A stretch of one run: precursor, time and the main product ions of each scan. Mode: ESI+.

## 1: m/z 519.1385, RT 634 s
221.0837 | 4 / 225.0404 | 18 / 226.0435 | 4 / 227.0192 | 3 / 239.0936 | 6 / 265.0198 | 5 / 266.9958 | 3 / 281.0517 | 29 / 282.0489 | 4 / 283.0324 | 10 / 299.0609 | 100 / 300.0626 | 22 / 301.0590 | 11 / 326.9684 | 10 / 341.0182 | 4 / 344.9760 | 28 / 345.9756 | 5 / 346.9747 | 6 / 359.0316 | 10

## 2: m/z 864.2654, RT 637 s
221.0824 | 9 / 223.0639 | 52 / 224.0686 | 12 / 225.0417 | 10 / 237.0793 | 65 / 238.0786 | 17 / 239.0862 | 18 / 240.1062 | 9 / 241.0855 | 7 / 266.9998 | 15 / 281.0483 | 13 / 285.0105 | 14 / 286.0117 | 10 / 288.0103 | 8 / 297.0797 | 13 / 299.0567 | 42 / 300.0613 | 21 / 326.9642 | 7 / 341.0275 | 13 / 344.9806 | 14 / 355.0703 | 100 / 356.0685 | 23 / 357.0676 | 27 / 358.0729 | 11 / 359.0280 | 67 / 360.0336 | 44 / 361.0391 | 7 / 371.1095 | 16 / 372.1093 | 13 / 373.0782 | 19 / 381.2945 | 7 / 415.0389 | 14 / 429.0845 | 41 / 430.0851 | 12 / 445.1184 | 7 / 745.9811 | 9

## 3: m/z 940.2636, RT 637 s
223.0647 | 26 / 237.0776 | 73 / 238.0775 | 10 / 239.0784 | 9 / 281.0544 | 13 / 285.0070 | 10 / 297.0851 | 9 / 299.0574 | 14 / 300.0589 | 11 / 301.0714 | 14 / 302.0669 | 12 / 341.3000 | 10 / 355.0701 | 100 / 356.0697 | 37 / 357.0643 | 16 / 358.0679 | 8 / 359.0233 | 36 / 360.0316 | 14 / 371.0992 | 20 / 372.0984 | 8 / 373.0733 | 9 / 377.1595 | 9 / 385.1201 | 8 / 405.1727 | 8 / 415.0356 | 9 / 429.0865 | 61 / 430.0883 | 14 / 431.0829 | 8 / 445.0830 | 8 / 503.1035 | 13 / 563.5104 | 8 / 605.5458 | 12 / 811.6418 | 18 / 881.7582 | 27 / 882.7568 | 20 / 924.7531 | 8

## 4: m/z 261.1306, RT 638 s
174.0598 | 11 / 179.0285 | 10 / 192.1121 | 10 / 228.8939 | 5 / 236.9762 | 12 / 259.1839 | 11 / 261.1325 | 100

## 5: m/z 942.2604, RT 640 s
221.0844 | 13 / 223.0658 | 29 / 237.0798 | 27 / 238.0759 | 14 / 239.1741 | 12 / 256.2116 | 11 / 269.9766 | 13 / 281.1063 | 14 / 283.2888 | 11 / 297.0427 | 12 / 299.0573 | 13 / 311.0913 | 12 / 335.2184 | 14 / 341.0167 | 14 / 355.0693 | 100 / 356.0712 | 32 / 359.0304 | 44 / 364.1516 | 11 / 371.1016 | 27 / 374.0871 | 11 / 392.2862 | 13 / 415.0394 | 18 / 429.0847 | 47 / 430.0885 | 19 / 445.1147 | 19 / 604.5507 | 12 / 809.6110 | 14 / 811.6491 | 32 / 812.6417 | 25 / 841.0041 | 11 / 881.7458 | 34 / 882.7562 | 23 / 883.7548 | 23 / 884.7884 | 11 / 924.7850 | 18 / 939.7774 | 20

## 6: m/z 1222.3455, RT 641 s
223.0633 | 8 / 225.0451 | 6 / 239.0944 | 12 / 281.0495 | 11 / 285.0094 | 5 / 295.1030 | 5 / 297.0831 | 9 / 299.0632 | 37 / 300.0639 | 10 / 301.0597 | 7 / 341.0145 | 7 / 355.0699 | 100 / 356.0703 | 38 / 357.0652 | 18 / 358.0634 | 3 / 359.0289 | 35 / 360.0279 | 7 / 361.0318 | 8 / 371.1030 | 65 / 372.1009 | 28 / 373.0949 | 16 / 375.0779 | 4 / 415.0372 | 8 / 416.0433 | 4 / 429.0872 | 73 / 430.0886 | 29 / 431.0869 | 15 / 432.0832 | 6 / 445.1196 | 32 / 446.1212 | 19 / 447.1208 | 8 / 503.1069 | 11 / 504.1120 | 8 / 505.1070 | 6

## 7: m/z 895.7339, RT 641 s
208.1820 | 13 / 247.2356 | 12 / 253.0793 | 11 / 262.1897 | 10 / 263.2346 | 12 / 286.0154 | 12 / 299.0818 | 11 / 301.0553 | 18 / 317.2329 | 14 / 339.2930 | 13 / 355.0592 | 14 / 439.3802 | 10 / 489.3978 | 10 / 565.0683 | 11 / 568.4233 | 11 / 573.4819 | 12 / 575.4962 | 22 / 576.5044 | 17 / 577.5129 | 13 / 579.4984 | 12 / 580.2375 | 12 / 580.5698 | 13 / 591.3719 | 11 / 592.5112 | 24 / 598.5721 | 10 / 599.5160 | 32 / 600.5088 | 21 / 602.5214 | 18 / 617.5071 | 37 / 618.5205 | 30 / 640.5140 | 11 / 701.5488 | 11 / 756.9644 | 11 / 879.7345 | 18 / 893.7451 | 25 / 895.7435 | 100

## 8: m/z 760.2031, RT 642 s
207.0254 | 7 / 223.0613 | 45 / 225.0514 | 23 / 226.0350 | 8 / 247.2381 | 6 / 266.9950 | 11 / 281.0485 | 25 / 282.0484 | 7 / 285.0045 | 16 / 286.0134 | 13 / 287.0130 | 6 / 294.2838 | 10 / 297.0881 | 8 / 298.0891 | 6 / 299.0597 | 47 / 300.0661 | 23 / 301.0632 | 14 / 341.0154 | 10 / 343.0072 | 11 / 355.0696 | 100 / 356.0616 | 12 / 357.0671 | 33 / 358.0844 | 7 / 359.0266 | 17 / 373.0773 | 31 / 374.0744 | 8 / 429.0858 | 19 / 430.0832 | 6 / 430.1254 | 8 / 431.0909 | 23 / 445.1238 | 9 / 480.2295 | 6 / 579.3534 | 7 / 591.4836 | 6 / 757.4926 | 14 / 758.0532 | 6

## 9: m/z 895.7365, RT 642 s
193.1924 | 14 / 207.0249 | 19 / 243.2130 | 11 / 263.2365 | 17 / 303.2477 | 20 / 317.2491 | 20 / 319.2689 | 12 / 337.2703 | 22 / 355.0820 | 27 / 404.3515 | 10 / 415.0309 | 20 / 415.3640 | 11 / 418.0252 | 10 / 447.2979 | 11 / 576.5060 | 11 / 577.5063 | 12 / 578.5079 | 11 / 583.4902 | 14 / 591.5103 | 20 / 597.4810 | 10 / 597.5538 | 12 / 599.5015 | 87 / 600.5069 | 48 / 603.5254 | 11 / 617.5242 | 30 / 618.5295 | 21 / 640.5024 | 13 / 641.4818 | 13 / 667.4020 | 11 / 673.2920 | 13 / 716.1389 | 13 / 716.3640 | 12 / 760.0255 | 13 / 797.5969 | 11 / 892.7274 | 12 / 895.7332 | 100

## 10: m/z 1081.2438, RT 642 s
222.0867 | 10 / 223.0645 | 23 / 224.0662 | 15 / 225.0431 | 18 / 226.0623 | 24 / 283.0511 | 11 / 297.0890 | 12 / 299.0826 | 25 / 300.0571 | 9 / 301.0583 | 14 / 301.0938 | 10 / 303.1070 | 9 / 355.0724 | 48 / 356.0673 | 65 / 356.1225 | 11 / 357.0665 | 67 / 358.0690 | 21 / 359.0204 | 11 / 359.0719 | 23 / 361.0208 | 16 / 371.0984 | 27 / 372.0906 | 13 / 373.0714 | 11 / 373.1060 | 15 / 374.1061 | 22 / 375.0819 | 22 / 429.0873 | 19 / 430.0955 | 17 / 431.0849 | 35 / 446.1214 | 17 / 449.1233 | 10 / 890.1652 | 11 / 917.7207 | 9 / 1078.2490 | 26 / 1079.2535 | 99 / 1081.2469 | 100

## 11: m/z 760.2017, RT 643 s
223.0626 | 42 / 223.0881 | 10 / 225.0426 | 31 / 233.1753 | 6 / 267.0010 | 13 / 281.0503 | 17 / 283.0468 | 8 / 283.1480 | 6 / 285.0120 | 16 / 285.9998 | 7 / 297.0822 | 24 / 299.0605 | 62 / 300.0585 | 27 / 301.0637 | 14 / 335.0782 | 7 / 341.0146 | 6 / 355.0684 | 100 / 356.0766 | 32 / 357.0749 | 18 / 358.0576 | 7 / 359.0233 | 25 / 359.0845 | 6 / 360.0276 | 13 / 371.1008 | 12 / 372.0981 | 15 / 373.0824 | 12 / 415.0424 | 12 / 429.0897 | 52 / 431.0855 | 7 / 441.4594 | 8 / 448.1117 | 7 / 505.3120 | 6 / 552.9761 | 6 / 571.8092 | 8 / 572.4651 | 6 / 756.7470 | 6

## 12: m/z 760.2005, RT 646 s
223.0636 | 33 / 224.0640 | 4 / 225.0410 | 22 / 227.0267 | 4 / 266.9988 | 7 / 281.0526 | 17 / 282.0521 | 3 / 285.0078 | 20 / 286.0103 | 4 / 297.0848 | 6 / 298.0814 | 3 / 299.0621 | 54 / 300.0616 | 11 / 301.0633 | 4 / 341.0181 | 7 / 355.0689 | 100 / 356.0692 | 31 / 357.0665 | 14 / 359.0283 | 19 / 360.0327 | 5 / 361.0271 | 4 / 371.0998 | 13 / 372.1035 | 6 / 373.0792 | 12 / 429.0894 | 13 / 430.0915 | 5

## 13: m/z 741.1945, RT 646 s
196.0120 | 15 / 221.0856 | 43 / 222.0811 | 11 / 225.0446 | 10 / 227.0380 | 17 / 239.0966 | 100 / 240.0958 | 24 / 255.2108 | 10 / 281.0498 | 10 / 285.0128 | 15 / 285.9970 | 12 / 295.1020 | 12 / 299.0646 | 29 / 315.0876 | 11 / 315.1328 | 12 / 326.9616 | 12 / 341.0120 | 9 / 355.0682 | 42 / 357.0733 | 9 / 359.0303 | 17 / 360.0339 | 14 / 369.2606 | 23 / 374.0869 | 9 / 383.3940 | 11 / 390.3152 | 19 / 400.9828 | 18 / 460.9474 | 10 / 474.9934 | 9 / 478.9706 | 31 / 496.3656 | 9 / 515.4382 | 12 / 551.4892 | 22 / 552.5054 | 11 / 610.4161 | 10 / 683.5776 | 15 / 738.6910 | 9

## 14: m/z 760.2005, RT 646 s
223.0638 | 28 / 224.0664 | 8 / 225.0424 | 17 / 227.0212 | 4 / 266.9989 | 7 / 281.0512 | 21 / 283.0314 | 4 / 285.0099 | 17 / 286.0103 | 6 / 297.0810 | 6 / 298.0796 | 4 / 299.0609 | 54 / 300.0624 | 12 / 301.0625 | 6 / 341.0190 | 6 / 355.0705 | 100 / 356.0689 | 32 / 357.0671 | 9 / 359.0286 | 18 / 360.0275 | 7 / 371.1008 | 9 / 372.0968 | 3 / 373.0807 | 9 / 429.0912 | 14 / 430.0865 | 5 / 705.1916 | 3

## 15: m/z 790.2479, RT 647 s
223.0632 | 11 / 225.0434 | 8 / 237.0786 | 52 / 238.0798 | 12 / 239.0831 | 5 / 267.0000 | 4 / 281.0505 | 12 / 285.0081 | 17 / 286.0093 | 3 / 287.0070 | 3 / 297.0815 | 4 / 299.0612 | 35 / 300.0625 | 10 / 301.0595 | 4 / 341.0184 | 16 / 342.0180 | 6 / 355.0699 | 100 / 356.0725 | 27 / 357.0677 | 14 / 359.0286 | 43 / 360.0289 | 18 / 361.0244 | 6 / 371.1011 | 13 / 372.1029 | 5 / 373.0830 | 8 / 415.0357 | 7 / 416.0370 | 4 / 429.0892 | 16 / 430.0903 | 8 / 431.0828 | 7 / 445.1231 | 3

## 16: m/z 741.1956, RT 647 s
208.0375 | 6 / 221.0879 | 5 / 225.0425 | 25 / 239.0939 | 16 / 240.0969 | 6 / 281.0527 | 15 / 282.0569 | 5 / 285.0100 | 20 / 285.0482 | 7 / 286.0024 | 6 / 299.0625 | 100 / 299.2634 | 6 / 300.0637 | 20 / 301.0605 | 11 / 324.9841 | 5 / 327.9587 | 6 / 332.1893 | 5 / 341.0182 | 24 / 343.0196 | 8 / 344.9734 | 9 / 355.0671 | 17 / 356.0683 | 21 / 357.0667 | 9 / 359.0275 | 71 / 360.0261 | 15 / 361.0324 | 15 / 375.0746 | 5 / 400.9758 | 9 / 415.0337 | 31 / 416.0368 | 8 / 417.0382 | 7 / 430.0918 | 6 / 447.1132 | 5 / 475.0010 | 12 / 567.3828 | 6 / 738.6655 | 5

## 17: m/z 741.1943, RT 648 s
207.0286 | 7 / 221.0876 | 8 / 222.0823 | 5 / 225.0442 | 8 / 227.0202 | 12 / 228.0535 | 4 / 239.0973 | 26 / 268.9757 | 5 / 281.0509 | 27 / 282.0533 | 7 / 282.2794 | 5 / 283.0508 | 5 / 285.0113 | 15 / 287.7003 | 4 / 299.0619 | 100 / 299.1125 | 5 / 300.0617 | 25 / 301.0639 | 10 / 303.0263 | 6 / 325.0064 | 5 / 326.9621 | 5 / 341.0121 | 19 / 342.0168 | 5 / 344.9784 | 13 / 345.9738 | 14 / 355.0689 | 23 / 359.0300 | 59 / 360.0290 | 26 / 361.0274 | 8 / 362.9946 | 9 / 399.0011 | 5 / 415.0394 | 18 / 416.0325 | 14 / 417.0491 | 5 / 429.0840 | 6 / 738.6768 | 5

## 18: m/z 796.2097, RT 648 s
223.0629 | 26 / 225.0420 | 20 / 237.0788 | 68 / 238.0801 | 38 / 239.0781 | 38 / 240.0827 | 13 / 281.0499 | 16 / 283.0484 | 14 / 285.0090 | 25 / 286.0101 | 11 / 287.0075 | 19 / 299.0614 | 59 / 300.0629 | 32 / 301.0605 | 45 / 302.0596 | 12 / 341.0199 | 18 / 342.0186 | 17 / 343.0154 | 25 / 355.0690 | 79 / 356.0695 | 80 / 357.0683 | 100 / 358.0678 | 42 / 359.0270 | 50 / 359.0652 | 28 / 360.0277 | 30 / 361.0276 | 50 / 362.0283 | 21 / 372.1051 | 14 / 373.0998 | 17 / 375.0827 | 11 / 417.0320 | 11 / 429.0916 | 13 / 430.0904 | 24 / 431.0868 | 35 / 432.0867 | 15 / 796.2025 | 85

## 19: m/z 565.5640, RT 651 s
241.2145 | 7 / 249.1213 | 4 / 281.3050 | 7 / 282.2767 | 89 / 283.2826 | 12 / 299.3062 | 27 / 299.3492 | 5 / 309.3218 | 16 / 310.3124 | 100 / 311.3144 | 24 / 312.3343 | 6 / 327.3307 | 17 / 397.0910 | 5 / 416.9971 | 4 / 451.9727 | 4 / 503.0223 | 5 / 517.3361 | 6 / 548.5418 | 9 / 562.4209 | 5

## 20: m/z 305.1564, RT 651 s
197.8774 | 6 / 205.8532 | 11 / 233.9007 | 11 / 234.1283 | 21 / 235.8909 | 13 / 245.1159 | 10 / 251.9113 | 13 / 305.1550 | 100

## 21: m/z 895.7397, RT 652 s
209.1133 | 12 / 239.0890 | 23 / 252.2518 | 13 / 261.1672 | 14 / 281.0497 | 13 / 286.0040 | 15 / 299.0613 | 17 / 308.2682 | 12 / 312.1015 | 11 / 319.2245 | 13 / 329.2675 | 14 / 338.2784 | 13 / 360.0322 | 14 / 371.0622 | 14 / 408.3293 | 17 / 422.3601 | 17 / 499.4873 | 11 / 523.4520 | 13 / 535.9853 | 16 / 536.9840 | 11 / 539.2358 | 15 / 551.0287 | 11 / 575.5117 | 12 / 578.5051 | 14 / 595.4839 | 18 / 599.5023 | 48 / 600.5051 | 16 / 603.5298 | 19 / 608.9880 | 17 / 617.5151 | 35 / 629.9902 | 14 / 701.0597 | 13 / 781.6469 | 13 / 892.7257 | 11 / 893.7256 | 20 / 895.7430 | 100

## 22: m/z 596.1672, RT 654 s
207.0280 | 8 / 221.0790 | 8 / 228.0254 | 8 / 239.0921 | 37 / 241.0926 | 14 / 266.9905 | 7 / 268.9925 | 14 / 270.9730 | 12 / 282.0585 | 7 / 283.0272 | 10 / 285.0083 | 48 / 286.0108 | 25 / 287.0081 | 10 / 292.1530 | 11 / 299.0606 | 64 / 300.0629 | 23 / 301.0576 | 18 / 310.3054 | 11 / 340.0292 | 10 / 342.0499 | 9 / 344.9849 | 11 / 355.0029 | 7 / 355.0693 | 100 / 356.0728 | 24 / 357.0632 | 11 / 358.0595 | 9 / 360.0222 | 12 / 373.0799 | 14 / 399.9823 | 12 / 400.9821 | 34 / 401.9943 | 8 / 416.0269 | 9 / 418.9937 | 25 / 420.9979 | 9 / 533.2490 | 8 / 535.5616 | 8

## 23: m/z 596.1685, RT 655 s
207.0348 | 10 / 207.0515 | 10 / 225.0426 | 14 / 225.0690 | 14 / 239.0957 | 28 / 242.0886 | 8 / 254.1386 | 13 / 266.9944 | 8 / 268.0060 | 10 / 268.9873 | 16 / 269.9881 | 9 / 281.0523 | 14 / 282.0600 | 21 / 285.0100 | 44 / 286.0100 | 15 / 287.0078 | 22 / 288.0027 | 8 / 299.0620 | 83 / 301.0533 | 9 / 303.0279 | 13 / 344.9736 | 27 / 355.0696 | 100 / 356.0669 | 45 / 357.0657 | 35 / 358.0575 | 10 / 400.9731 | 35 / 401.9913 | 21 / 402.9690 | 14 / 403.9741 | 10 / 415.0339 | 10 / 417.0424 | 20 / 418.2504 | 11 / 418.9948 | 31 / 419.9993 | 13 / 421.0047 | 11 / 491.0448 | 8

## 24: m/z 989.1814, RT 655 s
929.2232 | 100 / 930.2242 | 81 / 931.2254 | 56 / 932.2222 | 33 / 933.2175 | 21 / 934.2314 | 6

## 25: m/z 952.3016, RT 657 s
173.1339 | 14 / 227.0359 | 12 / 239.0960 | 16 / 240.0873 | 13 / 241.0947 | 18 / 287.0103 | 28 / 301.0615 | 8 / 313.1946 | 14 / 356.0545 | 19 / 359.0337 | 12 / 395.3900 | 11 / 415.0265 | 19 / 416.0473 | 11 / 431.1071 | 15 / 433.0750 | 34 / 435.0700 | 9 / 467.1062 | 10 / 474.9987 | 10 / 494.9112 | 12 / 507.0885 | 23 / 534.9724 | 12 / 541.1221 | 100 / 543.1072 | 13 / 544.1101 | 18 / 581.1123 | 8 / 604.5227 | 10 / 615.1389 | 21 / 617.1328 | 13 / 657.4849 | 9 / 676.3577 | 10 / 725.5765 | 10 / 784.5886 | 12 / 887.7249 | 9 / 905.7304 | 9 / 949.1874 | 12 / 950.7379 | 10

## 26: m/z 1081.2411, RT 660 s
223.0646 | 23 / 224.0623 | 19 / 225.0570 | 6 / 286.0124 | 6 / 299.0627 | 26 / 300.0557 | 8 / 301.0590 | 21 / 303.0544 | 7 / 342.0168 | 7 / 355.0704 | 47 / 356.0693 | 36 / 357.0656 | 14 / 357.0975 | 5 / 358.0619 | 11 / 359.0265 | 9 / 359.0620 | 7 / 360.0290 | 18 / 361.0265 | 7 / 371.1067 | 14 / 372.0989 | 15 / 373.0897 | 13 / 401.9834 | 5 / 429.0948 | 21 / 430.1055 | 24 / 431.0799 | 16 / 432.0855 | 9 / 433.0872 | 22 / 446.1284 | 7 / 448.1123 | 6 / 490.0541 | 6 / 503.1151 | 5 / 505.0952 | 8 / 593.0685 | 6 / 867.0304 | 9 / 1079.2444 | 96 / 1081.2413 | 100

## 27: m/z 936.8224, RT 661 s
200.1302 | 16 / 225.0483 | 13 / 233.2313 | 13 / 237.0784 | 50 / 238.0780 | 13 / 281.0417 | 13 / 299.0505 | 28 / 300.0656 | 15 / 319.1953 | 14 / 341.0156 | 18 / 355.0680 | 100 / 357.0668 | 14 / 359.0417 | 15 / 415.0373 | 27 / 429.0845 | 28 / 430.0896 | 21 / 533.3539 | 14 / 601.5184 | 31 / 604.5410 | 13 / 605.5457 | 59 / 606.5516 | 37 / 766.5906 | 15 / 807.6126 | 13 / 807.6688 | 15 / 808.6075 | 13 / 811.6460 | 31 / 850.6529 | 16 / 853.6021 | 13 / 872.6868 | 14 / 876.7010 | 13 / 881.7507 | 46 / 882.7465 | 15 / 932.2126 | 26 / 932.4805 | 13 / 933.2234 | 25 / 934.2233 | 49

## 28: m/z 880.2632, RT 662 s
187.1436 | 10 / 223.0639 | 16 / 225.0640 | 12 / 226.0509 | 10 / 237.0776 | 100 / 238.0726 | 39 / 241.0663 | 9 / 245.1019 | 9 / 253.0739 | 28 / 282.0493 | 10 / 291.0862 | 16 / 299.0726 | 21 / 324.2791 | 12 / 326.9804 | 11 / 327.0978 | 10 / 341.0156 | 10 / 355.0686 | 43 / 356.0713 | 37 / 357.0682 | 24 / 358.0814 | 13 / 360.0394 | 23 / 361.0432 | 18 / 371.1027 | 11 / 386.1351 | 12 / 429.0898 | 17 / 430.0956 | 17 / 489.0358 | 10 / 503.1009 | 12 / 577.5025 | 17 / 599.2883 | 11 / 601.2678 | 14 / 620.5251 | 12 / 652.5179 | 9 / 809.7224 | 9 / 822.5776 | 9 / 823.6725 | 15

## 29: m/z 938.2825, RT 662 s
223.0600 | 22 / 237.0785 | 23 / 281.0498 | 8 / 285.0092 | 13 / 299.0596 | 31 / 300.0638 | 7 / 303.0187 | 8 / 337.2295 | 8 / 341.0158 | 26 / 355.0692 | 100 / 356.0689 | 21 / 357.0695 | 12 / 359.0319 | 24 / 360.0383 | 14 / 371.1057 | 21 / 373.0828 | 11 / 415.0338 | 8 / 429.0854 | 23 / 430.0836 | 18 / 431.0897 | 8 / 503.1147 | 9 / 523.4802 | 9 / 601.5228 | 10 / 604.5480 | 7 / 605.5455 | 24 / 606.5524 | 8 / 607.5540 | 9 / 685.5803 | 7 / 753.6631 | 7 / 799.6033 | 7 / 807.6079 | 9 / 811.6439 | 17 / 812.6404 | 9 / 881.7515 | 23 / 882.7635 | 10 / 935.7041 | 9

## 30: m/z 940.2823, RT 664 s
223.0728 | 29 / 237.0748 | 35 / 239.0854 | 22 / 282.2849 | 24 / 286.0171 | 25 / 299.0587 | 31 / 300.0593 | 40 / 341.0169 | 29 / 355.0729 | 96 / 356.0803 | 26 / 357.0673 | 32 / 359.0288 | 45 / 371.0954 | 20 / 372.1076 | 20 / 400.9827 | 22 / 429.0889 | 38 / 430.0836 | 24 / 564.4942 | 18 / 597.4182 | 18 / 597.5855 | 18 / 601.5103 | 19 / 602.5274 | 22 / 603.5312 | 39 / 605.5373 | 19 / 606.5622 | 24 / 627.5328 | 19 / 643.5507 | 19 / 659.4835 | 20 / 783.6212 | 20 / 807.6012 | 23 / 811.6393 | 100 / 812.6564 | 66 / 881.7538 | 23 / 882.7511 | 28 / 937.7386 | 32 / 938.7611 | 36

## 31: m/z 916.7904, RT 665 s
191.1764 | 9 / 244.2156 | 10 / 247.2401 | 17 / 262.2262 | 9 / 275.2082 | 11 / 279.2383 | 10 / 281.0510 | 16 / 358.2440 | 10 / 377.2023 | 13 / 467.3026 | 10 / 566.2781 | 9 / 575.5046 | 10 / 581.2526 | 12 / 588.3905 | 11 / 599.5134 | 9 / 601.5231 | 39 / 602.5200 | 11 / 603.5281 | 61 / 604.5371 | 32 / 605.5660 | 11 / 617.5168 | 100 / 618.5206 | 33 / 619.5330 | 15 / 673.5573 | 9 / 729.5642 | 9 / 785.6241 | 67 / 786.6288 | 34 / 787.6461 | 15 / 857.1824 | 9 / 857.5529 | 16 / 861.5599 | 12 / 883.7950 | 10 / 898.7396 | 15 / 912.8015 | 14 / 913.7467 | 21 / 916.7880 | 14

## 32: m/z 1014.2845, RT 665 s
199.0211 | 8 / 209.0514 | 11 / 223.0625 | 8 / 225.0464 | 9 / 227.0301 | 10 / 237.0819 | 59 / 238.0759 | 21 / 239.0775 | 15 / 261.1921 | 13 / 266.9931 | 10 / 285.0099 | 21 / 286.0105 | 18 / 299.0607 | 25 / 300.0658 | 15 / 301.0597 | 16 / 301.1988 | 11 / 311.0976 | 14 / 312.0995 | 13 / 341.0221 | 20 / 343.0085 | 8 / 355.0718 | 100 / 356.0758 | 21 / 357.0670 | 25 / 359.0339 | 21 / 360.0283 | 30 / 371.0997 | 29 / 371.9787 | 9 / 372.1080 | 13 / 373.0738 | 18 / 429.0881 | 56 / 430.0928 | 18 / 431.0848 | 13 / 445.1256 | 36 / 487.9860 | 11 / 503.1138 | 8 / 881.7728 | 8

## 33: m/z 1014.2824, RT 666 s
222.0922 | 7 / 223.0656 | 27 / 224.0628 | 14 / 225.0424 | 6 / 226.0461 | 7 / 226.0709 | 6 / 237.0772 | 83 / 238.0770 | 22 / 269.9907 | 9 / 281.0473 | 12 / 285.0096 | 15 / 297.0783 | 6 / 299.0606 | 30 / 300.0634 | 12 / 311.0962 | 6 / 341.0231 | 10 / 355.0698 | 100 / 355.1152 | 9 / 356.0673 | 41 / 357.0665 | 13 / 359.0316 | 20 / 360.0234 | 14 / 371.1094 | 18 / 372.0967 | 8 / 373.0807 | 6 / 373.1277 | 6 / 374.0919 | 15 / 376.0789 | 8 / 415.0378 | 11 / 429.0864 | 17 / 430.0908 | 24 / 431.0868 | 21 / 446.1219 | 8 / 503.1151 | 13 / 558.3185 | 7 / 901.7121 | 8

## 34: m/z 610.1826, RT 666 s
195.0977 | 5 / 221.0839 | 12 / 239.0912 | 40 / 239.9927 | 4 / 240.0981 | 6 / 266.9976 | 11 / 268.9762 | 7 / 280.2625 | 6 / 281.0499 | 20 / 283.0278 | 6 / 285.0088 | 40 / 286.0169 | 13 / 287.0322 | 4 / 299.0629 | 34 / 303.0242 | 6 / 344.9755 | 12 / 355.0703 | 100 / 356.0758 | 21 / 357.0689 | 11 / 358.0643 | 8 / 360.0254 | 6 / 373.0646 | 4 / 375.0672 | 4 / 400.9814 | 26 / 402.9840 | 5 / 415.0418 | 22 / 416.0563 | 7 / 418.9974 | 31 / 429.0836 | 5 / 453.2162 | 5 / 476.1720 | 4 / 489.0627 | 5 / 507.1411 | 4 / 595.5599 | 4 / 607.4621 | 4 / 608.6057 | 4

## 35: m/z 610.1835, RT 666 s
221.0843 | 18 / 225.0428 | 6 / 239.0950 | 34 / 240.0962 | 7 / 241.0904 | 4 / 266.9986 | 18 / 268.0002 | 5 / 268.9788 | 8 / 281.0504 | 17 / 282.0515 | 5 / 285.0092 | 46 / 286.0112 | 15 / 287.0083 | 6 / 299.0618 | 47 / 300.0616 | 14 / 301.0599 | 8 / 303.0194 | 8 / 327.9655 | 3 / 344.9751 | 9 / 355.0703 | 100 / 356.0710 | 29 / 357.0677 | 21 / 373.0835 | 7 / 400.9833 | 18 / 401.9858 | 8 / 402.9799 | 4 / 415.0376 | 12 / 416.0412 | 6 / 418.9964 | 19 / 419.9948 | 9 / 420.9902 | 4

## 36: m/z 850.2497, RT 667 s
207.0370 | 9 / 221.0873 | 16 / 223.0594 | 10 / 224.0594 | 8 / 225.0406 | 14 / 227.0591 | 9 / 239.0955 | 20 / 281.0480 | 15 / 285.0106 | 10 / 297.0778 | 11 / 299.0639 | 44 / 299.1393 | 8 / 341.0227 | 12 / 355.0699 | 100 / 356.0705 | 15 / 357.0642 | 13 / 359.0222 | 15 / 360.0252 | 10 / 371.1037 | 34 / 415.0355 | 24 / 419.9864 | 14 / 429.0925 | 26 / 430.0938 | 12 / 460.9566 | 23 / 461.9671 | 16 / 475.0025 | 26 / 478.9640 | 16 / 535.0115 | 13 / 549.0120 | 34 / 550.0203 | 9 / 563.0714 | 9 / 608.9906 | 23 / 610.0095 | 10 / 637.0844 | 26 / 808.0043 | 29 / 810.0008 | 10

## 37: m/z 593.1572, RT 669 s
225.0420 | 21 / 239.0671 | 9 / 239.0934 | 17 / 241.0961 | 10 / 266.9985 | 28 / 268.9795 | 18 / 281.0502 | 15 / 282.0437 | 8 / 283.0481 | 14 / 285.0116 | 99 / 286.0207 | 21 / 299.0634 | 100 / 300.0605 | 13 / 301.0595 | 10 / 303.0192 | 10 / 309.3316 | 28 / 310.3091 | 81 / 311.3148 | 17 / 326.9620 | 7 / 327.3303 | 17 / 338.3394 | 15 / 344.9724 | 20 / 347.2726 | 7 / 355.0252 | 9 / 355.0702 | 97 / 356.0714 | 12 / 357.0680 | 8 / 362.9813 | 8 / 399.0054 | 10 / 415.0435 | 8 / 416.0375 | 8 / 418.9909 | 19 / 419.9967 | 15 / 424.9933 | 8 / 426.3109 | 8 / 591.3627 | 8

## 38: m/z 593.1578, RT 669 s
222.1015 | 6 / 223.0617 | 8 / 239.0967 | 35 / 240.0940 | 13 / 267.0000 | 28 / 267.9920 | 16 / 271.8157 | 9 / 283.0254 | 12 / 284.0234 | 9 / 285.0096 | 100 / 286.0191 | 12 / 299.0614 | 56 / 300.0655 | 16 / 303.0238 | 14 / 309.3294 | 11 / 310.3065 | 74 / 311.3162 | 30 / 312.3285 | 6 / 327.3332 | 37 / 344.9683 | 11 / 355.0650 | 42 / 356.0748 | 18 / 358.0550 | 6 / 363.2586 | 7 / 372.0176 | 6 / 373.0803 | 13 / 400.9850 | 27 / 401.9781 | 10 / 402.9755 | 6 / 418.9993 | 43 / 419.9983 | 10 / 420.9966 | 8 / 505.0164 | 7 / 509.3134 | 7 / 590.5788 | 13 / 591.3732 | 6

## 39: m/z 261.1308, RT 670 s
176.0762 | 5 / 186.0726 | 23 / 226.8984 | 10 / 258.8887 | 12 / 259.1975 | 15 / 261.1301 | 100

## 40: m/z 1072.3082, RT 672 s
226.0422 | 9 / 239.0968 | 15 / 281.0503 | 20 / 286.0103 | 8 / 297.0809 | 15 / 299.0615 | 38 / 303.0251 | 23 / 341.0145 | 12 / 343.0037 | 9 / 355.0197 | 10 / 355.0691 | 100 / 356.0708 | 26 / 357.0693 | 13 / 359.0280 | 41 / 361.0151 | 8 / 371.1031 | 42 / 372.1198 | 8 / 373.0898 | 17 / 374.0737 | 8 / 415.0362 | 32 / 429.0874 | 87 / 430.0781 | 9 / 431.0926 | 22 / 445.1169 | 30 / 461.1743 | 9 / 503.0938 | 8 / 506.1031 | 8 / 578.1425 | 8 / 594.9374 | 11 / 780.6680 | 8 / 907.7922 | 9 / 951.1667 | 8 / 1018.2541 | 13 / 1068.1938 | 9 / 1069.1967 | 10 / 1069.8666 | 12

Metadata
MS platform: maXis
This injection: method: C18 reversed phase, ESI, maXis Q-TOF; run type: blank
Study: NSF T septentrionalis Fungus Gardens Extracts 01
